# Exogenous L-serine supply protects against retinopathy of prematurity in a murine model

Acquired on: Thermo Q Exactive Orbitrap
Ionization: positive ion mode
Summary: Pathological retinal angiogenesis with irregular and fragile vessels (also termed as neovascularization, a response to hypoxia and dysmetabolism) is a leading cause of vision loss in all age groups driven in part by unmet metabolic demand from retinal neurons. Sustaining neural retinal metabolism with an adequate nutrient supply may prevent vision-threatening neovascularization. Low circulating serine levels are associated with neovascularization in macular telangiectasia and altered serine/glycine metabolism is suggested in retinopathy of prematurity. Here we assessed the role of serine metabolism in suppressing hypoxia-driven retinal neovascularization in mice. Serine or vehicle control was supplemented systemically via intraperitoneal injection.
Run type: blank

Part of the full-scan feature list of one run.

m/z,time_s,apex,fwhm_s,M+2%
335.9140,333,1.9e4,15,-
367.8441,333,1.9e4,13,-
188.1275,333,1.4e4,30,-
200.9332,333,1.4e4,16,-
270.9444,333,1.4e4,17,-
126.0596,333,1.2e4,13,-
97.0651,333,8.8e3,150,-
261.9768,333,8.5e3,11,-
272.9426,333,8.3e3,9,-
298.9300,333,8.0e3,11,-
202.9313,333,6.6e3,11,-
164.9827,333,6.2e3,40,-
202.1795,335,2.6e4,19,-
224.9874,335,1.3e4,180,-
90.0376,335,1.1e4,13,-
161.0197,335,9.2e3,15,-
275.9462,335,8.2e3,13,-
218.9548,335,7.1e3,7,-
114.0694,335,6.0e3,40,-
90.0178,336,8.4e3,12,-
181.1218,336,6.4e3,15,-
159.1124,337,2.8e4,21,-
337.9121,337,7.1e3,8,-
239.1746,338,4.7e4,15,-
204.1225,338,7.1e3,21,-
171.1011,338,6.8e3,11,-
124.1120,340,1.1e4,43,-
173.1279,340,6.4e3,16,-
114.1135,340,6.4e3,145,-
185.1167,340,6.0e3,9,-
145.0131,341,3.6e4,30,-
241.9786,341,2.7e4,9,-
106.0324,341,1.3e4,24,-
131.1177,341,1.2e4,20,-
355.9333,341,7.1e3,12,-
309.2262,341,6.3e3,60,-
164.0815,341,6.3e3,16,-
276.1797,345,6.7e3,27,-
210.0788,346,1.3e4,21,-
316.2838,346,6.9e3,80,-
152.9481,346,6.2e3,16,-
169.0855,346,6.2e3,9,-
267.1041,346,6.0e3,12,-
146.9485,348,1.5e4,21,-
241.0125,348,8.5e3,17,-
78.3381,349,6.5e3,22,-
102.0665,350,5.2e4,7,-
128.0817,350,5.1e4,5,-
156.0764,350,5.1e4,5,-
141.0768,350,5.1e4,5,-
154.0971,350,4.7e4,5,-
151.0975,350,4.4e4,7,-
130.0610,350,4.2e4,85,-
123.0665,350,3.7e4,7,-
167.0923,350,3.6e4,5,-
99.0669,350,3.5e4,7,-
170.0919,350,3.4e4,5,-
153.0767,350,3.4e4,7,-
89.0350,350,3.3e4,5,-
131.0814,350,3.2e4,7,-
89.0714,350,3.0e4,5,-
179.0922,350,3.0e4,9,-
129.0658,350,2.9e4,5,-
149.0818,350,2.9e4,5,-
127.0614,350,2.9e4,7,-
128.0454,350,2.6e4,7,-
116.0819,350,2.3e4,5,-
139.0612,350,2.3e4,8,-
115.0503,350,2.1e4,9,-
103.0869,350,2.1e4,5,-
126.1025,350,2.0e4,11,-
102.0552,350,1.8e4,28,-
172.0712,350,1.7e4,9,-
145.0968,350,1.5e4,9,-
133.0621,350,1.5e4,11,-
187.0034,350,1.2e4,16,-
150.1022,350,1.1e4,9,-
151.0611,350,1.1e4,40,-
175.0973,350,1.0e4,36,-
153.0654,350,7.3e3,25,-
132.0654,350,6.9e3,15,-
121.0760,350,6.8e3,13,-
187.9987,352,6.4e3,8,-
252.9964,352,6.2e3,20,-
270.1538,352,5.9e3,19,-
388.3410,353,6.0e3,45,-
244.0921,353,5.9e3,26,-
134.0810,354,4.9e4,17,-
85.0514,354,1.9e4,13,-
283.0111,354,7.2e3,29,-
184.1044,354,5.8e3,17,-
105.9535,356,5.2e4,20,-
253.1275,356,1.2e4,26,-
185.1167,356,6.3e3,39,-
180.1013,357,7.0e3,41,-
183.1011,358,5.0e4,25,-
88.4364,358,5.9e3,25,-
259.1168,360,6.8e3,33,-
241.1038,361,4.6e4,24,-
144.9499,361,3.6e4,15,-
